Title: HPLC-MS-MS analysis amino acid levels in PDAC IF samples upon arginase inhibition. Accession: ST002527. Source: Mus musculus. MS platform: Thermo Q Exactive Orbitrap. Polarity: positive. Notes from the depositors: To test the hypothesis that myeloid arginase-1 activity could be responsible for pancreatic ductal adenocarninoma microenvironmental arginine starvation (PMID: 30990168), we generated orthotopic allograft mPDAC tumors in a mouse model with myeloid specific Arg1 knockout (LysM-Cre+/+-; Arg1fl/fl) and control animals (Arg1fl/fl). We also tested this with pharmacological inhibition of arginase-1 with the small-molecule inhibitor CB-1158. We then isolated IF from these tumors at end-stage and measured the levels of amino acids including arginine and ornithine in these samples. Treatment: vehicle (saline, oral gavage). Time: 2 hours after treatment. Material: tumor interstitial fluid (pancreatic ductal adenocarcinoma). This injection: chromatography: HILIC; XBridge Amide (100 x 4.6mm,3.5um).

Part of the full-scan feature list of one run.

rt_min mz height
10.42 278.955 1.9e5
10.42 145.097 1.1e5
10.42 261.131 1.0e5
10.42 148.060 8.7e4
10.42 198.089 6.2e4
10.42 348.069 6.1e4
10.42 243.949 5.5e4
10.42 170.057 4.2e4
10.42 110.071 4.1e4
10.42 240.015 3.5e4
10.42 223.074 3.4e4
10.42 203.962 3.4e4
10.42 298.137 3.3e4
10.42 238.937 3.2e4
10.44 201.964 4.0e5
10.44 165.088 3.9e5
10.44 156.077 3.6e5
10.44 158.922 2.5e5
10.44 276.155 1.3e5
10.44 160.133 1.3e5
10.44 142.020 4.6e4
10.44 259.923 4.1e4
10.44 238.862 3.8e4
10.47 205.035 3.1e5
10.47 223.946 1.6e5
10.47 187.155 1.0e5
10.47 305.027 5.9e4
10.47 205.118 5.7e4
10.47 283.967 5.1e4
10.47 108.068 3.2e4
10.47 261.976 3.1e4
10.49 257.197 4.5e4
10.49 142.032 4.2e4
10.49 151.084 3.6e4
10.54 364.835 4.6e4
10.57 337.898 2.0e5
10.57 354.925 1.3e5
10.57 359.880 6.1e4
10.57 342.854 4.4e4
10.57 239.920 4.3e4
10.57 142.021 3.6e4
10.59 197.960 4.0e4
10.59 299.940 3.2e4
10.59 146.171 3.1e4
10.59 125.090 2.9e4
10.62 147.076 4.9e4
10.62 142.022 3.4e4
10.65 283.045 7.9e4
10.65 321.922 3.8e4
10.65 142.086 3.8e4
10.67 179.982 3.0e5
10.67 243.099 4.4e4
10.67 259.961 4.3e4
10.67 144.030 3.9e4
10.70 143.030 1.2e5
10.72 130.050 5.1e4
10.75 217.938 7.4e4
10.75 181.980 3.4e4
10.75 262.140 3.1e4
10.77 132.077 3.7e4
10.83 281.021 6.4e4
10.83 313.107 3.0e4
10.85 184.064 1.1e5
10.85 179.994 5.3e4
10.88 141.138 3.7e4
10.88 279.005 3.5e4
10.90 127.123 2.2e5
10.90 196.952 9.1e4
10.90 347.074 5.1e4
10.93 228.037 1.1e5
10.93 325.092 7.2e4
10.93 170.092 3.6e4
10.93 181.036 3.0e4
10.95 364.043 3.2e4
10.98 184.065 1.2e5
11.00 117.113 2.5e5
11.00 186.077 1.1e5
11.00 155.087 9.8e4
11.00 326.013 4.4e4
11.00 287.252 2.9e4
11.03 399.144 1.0e5
11.03 196.878 7.7e4
11.03 242.642 5.4e4
11.03 288.058 4.8e4
11.03 242.126 3.8e4
11.03 98.975 3.5e4
11.03 395.195 3.1e4
11.06 244.011 1.3e5
11.06 264.013 4.8e4
11.08 184.062 4.6e4
11.11 199.001 1.0e5
11.13 218.984 4.5e4
11.16 164.074 1.6e5
11.16 304.032 6.9e4
11.16 302.243 4.2e4
11.18 367.138 6.9e4
11.18 259.985 3.9e4
11.31 153.090 2.9e5
11.31 184.080 1.1e5
11.31 282.041 6.1e4
11.31 176.875 5.7e4
11.31 323.067 5.4e4
11.31 341.987 3.9e4
11.31 295.961 2.8e4
11.33 165.113 3.0e4
11.36 181.037 3.1e4
11.39 279.686 6.5e4
11.39 279.987 6.3e4
11.39 351.157 4.4e4
11.39 263.204 3.0e4
11.41 185.070 5.5e4
11.41 159.157 2.9e4
11.41 159.091 2.9e4
11.41 183.987 2.8e4
11.44 213.934 3.3e4
11.46 184.066 1.0e5
11.46 125.000 3.3e4
11.46 422.194 3.1e4
11.49 262.050 6.2e4
11.49 434.311 3.2e4
11.51 149.128 2.9e5
11.57 434.891 1.2e5
11.57 158.012 1.0e5
11.57 294.929 4.6e4
11.59 417.864 4.2e4
11.67 140.002 4.9e5
11.67 181.020 3.2e4
11.77 96.928 3.3e4
11.80 140.101 3.4e5
11.80 133.133 1.6e5
11.80 141.114 7.3e4
11.80 169.097 4.5e4
11.80 240.038 3.6e4
11.80 146.159 3.1e4
11.82 317.058 4.1e4
11.82 204.147 3.3e4
11.82 151.086 3.0e4
11.85 123.091 3.7e4
11.85 60.058 3.0e4
11.87 140.097 1.3e5
11.87 260.057 5.3e4
11.87 282.048 5.0e4
11.87 138.101 4.3e4
11.87 146.171 3.7e4
11.87 115.063 3.6e4
11.87 204.123 3.4e4
11.90 133.105 2.2e5
11.90 140.125 1.3e5
11.90 140.120 1.2e5
11.90 281.127 8.8e4
11.90 140.062 8.5e4
11.90 140.080 3.9e4
11.90 444.331 3.2e4
11.90 359.148 2.9e4
11.90 420.318 2.9e4
11.92 323.173 3.3e5
11.92 140.088 1.7e5
11.92 140.094 7.6e4
11.92 260.107 7.5e4
11.92 339.146 7.1e4
11.92 122.101 6.0e4
11.92 122.068 5.8e4
11.92 273.978 5.4e4
11.92 258.004 5.0e4
11.92 180.062 4.6e4
11.92 375.122 4.3e4
11.92 375.097 3.3e4
11.92 399.166 3.3e4
11.92 433.330 3.0e4
11.95 140.102 7.0e5
11.95 178.064 5.3e5
11.95 189.134 5.2e5
11.95 279.102 4.6e5
11.95 200.046 4.3e5
11.95 140.165 2.4e5
11.95 238.076 1.7e5
11.95 198.161 1.5e5
11.95 205.154 1.1e5
11.95 216.019 1.1e5
11.95 222.098 1.1e5
11.95 139.336 8.8e4
11.95 122.131 8.7e4
11.95 361.128 8.6e4
11.95 272.197 7.6e4
11.95 298.022 6.8e4
11.95 276.031 6.5e4
11.95 228.232 6.3e4
11.95 219.081 5.4e4
11.95 177.060 5.3e4
11.95 171.053 5.0e4
11.95 298.096 4.9e4
11.95 353.131 4.5e4
11.95 301.177 3.4e4
11.95 155.079 3.3e4
11.95 335.978 3.3e4
11.97 191.139 3.9e5
11.97 199.143 9.2e4
11.97 255.058 7.2e4
11.97 345.154 6.7e4
11.97 428.285 5.7e4
11.97 272.091 5.1e4
11.97 377.175 5.0e4
11.97 163.133 4.8e4
11.97 301.190 4.8e4
11.97 320.078 4.2e4
11.97 320.004 4.1e4
11.97 316.162 3.7e4
11.97 122.715 3.6e4
11.97 193.035 3.4e4
11.97 204.220 3.1e4
12.00 279.208 5.1e5
12.00 162.090 3.5e5
12.00 121.087 3.1e5
12.00 122.080 2.2e5
12.00 456.255 7.3e4
12.00 140.122 6.8e4
12.00 122.072 6.8e4
12.00 134.094 5.5e4
12.00 278.205 4.8e4
12.00 140.223 4.0e4
12.00 122.075 3.8e4
12.00 377.101 3.8e4
12.00 89.107 3.6e4
12.03 140.049 2.3e5
12.03 140.117 2.2e5
12.03 140.127 1.5e5
12.03 140.097 1.3e5
12.03 122.092 1.2e5
12.03 124.089 1.2e5
12.03 140.092 7.9e4
12.03 163.111 5.4e4
12.03 155.154 4.1e4
12.03 256.048 3.6e4
12.03 122.050 3.6e4
12.03 77.027 3.2e4
12.03 260.066 3.1e4
12.05 122.037 7.5e4
12.05 139.993 4.1e4
12.05 122.104 4.0e4
12.07 133.105 2.3e5
12.07 247.184 1.5e5
12.07 140.090 1.3e5
12.07 185.134 7.0e4
12.07 303.108 3.3e4
12.07 301.169 3.0e4
12.10 121.087 2.7e5
12.10 211.273 2.5e5
12.10 140.167 2.1e5
12.10 185.117 1.2e5
12.10 74.072 8.6e4
12.10 317.155 6.9e4
12.10 104.087 5.9e4
12.10 123.091 5.3e4
12.10 93.099 3.7e4
12.10 202.044 3.4e4
12.10 279.987 3.2e4
12.10 321.130 3.0e4
12.12 121.094 4.2e5
12.12 91.083 4.5e4
12.12 135.101 4.0e4
12.12 210.267 3.8e4
12.12 192.142 3.7e4
12.12 214.646 3.5e4
12.15 260.196 2.7e5
12.15 139.340 8.2e4
12.15 140.881 8.1e4
12.15 418.242 4.1e4
12.15 463.260 3.5e4
12.15 129.054 3.1e4
12.17 140.884 1.7e5
12.17 139.338 1.7e5
12.17 185.135 1.5e5
12.17 122.093 1.1e5
12.17 154.130 1.0e5
12.17 122.102 9.7e4
12.17 187.131 8.7e4
12.17 330.177 5.9e4
12.17 122.716 5.1e4
12.17 121.458 5.0e4
12.17 183.958 4.3e4
12.17 186.306 4.2e4
12.17 185.039 3.8e4
12.17 294.227 3.7e4
12.17 146.284 3.4e4
12.20 154.123 4.4e5
12.20 185.120 2.1e5
12.20 140.051 1.6e5
12.20 147.108 1.4e5
12.20 147.106 1.2e5
12.20 286.213 8.7e4
12.20 167.103 6.4e4
12.20 122.038 5.7e4
12.20 155.133 5.4e4
12.20 309.165 3.8e4
12.20 190.156 3.8e4
12.20 368.192 3.3e4
12.20 147.092 3.2e4
12.20 368.132 2.9e4
12.27 175.119 5.2e5
12.27 84.081 4.5e5
12.27 207.109 2.9e5
12.27 184.130 2.8e5
12.27 223.083 2.7e5
12.27 137.116 6.4e4
12.27 199.091 4.1e4
12.30 207.050 1.3e5
12.30 140.064 4.8e4
12.30 155.120 4.7e4
12.30 101.107 4.1e4
12.30 179.128 3.2e4
12.32 91.083 3.0e4
12.35 245.080 1.2e5
12.35 136.100 6.8e4
12.35 245.065 3.7e4
12.35 163.107 3.5e4
12.35 115.063 3.4e4
12.37 185.136 1.6e5
12.37 147.119 1.4e5
12.37 191.076 1.4e5
12.37 369.248 1.3e5
12.37 169.094 6.5e4
12.37 155.133 5.9e4
12.37 215.064 5.3e4
12.37 130.091 4.9e4
12.37 189.168 4.6e4
12.37 185.141 4.0e4
12.37 184.081 3.7e4
12.37 147.050 3.7e4
12.37 176.092 3.7e4
12.37 245.246 3.0e4
12.37 283.036 2.9e4
12.40 147.117 1.3e5
12.40 80.049 7.0e4
12.40 324.158 6.2e4
12.40 210.196 5.2e4
12.40 130.090 4.3e4
12.40 147.078 3.9e4
12.40 147.133 3.5e4
12.40 147.122 3.1e4
12.40 191.165 3.0e4
12.42 84.081 4.4e5
12.42 229.103 3.5e4
12.45 204.220 2.9e4
12.47 140.885 6.8e4
12.47 286.107 5.9e4
12.50 90.094 9.7e4
12.50 200.996 4.7e4
12.50 141.114 4.6e4
12.50 184.064 2.9e4
12.58 253.095 3.5e4
12.60 147.078 6.2e4
12.62 140.051 5.1e4
12.62 146.170 3.0e4
12.65 279.005 2.9e4
12.70 146.170 3.2e4
12.73 140.166 4.9e4
12.78 262.050 3.3e4
12.78 181.036 3.1e4
12.98 325.160 7.8e4
12.98 159.149 3.6e4
13.03 175.144 3.3e5
13.03 218.984 3.5e4
13.08 193.154 2.4e5
13.13 123.055 6.8e5
13.23 351.157 5.0e4
13.23 119.118 4.0e4
13.44 206.151 9.6e4
13.51 123.055 6.0e5
13.54 142.948 5.7e4
13.62 147.078 6.7e4
13.72 123.055 6.6e5
13.87 146.159 3.5e4
13.97 117.113 1.8e5
14.00 286.248 2.4e5
14.05 153.090 2.5e5
14.05 155.087 7.7e4
14.21 123.055 6.4e5
14.49 245.220 3.5e4
14.66 374.362 2.9e4
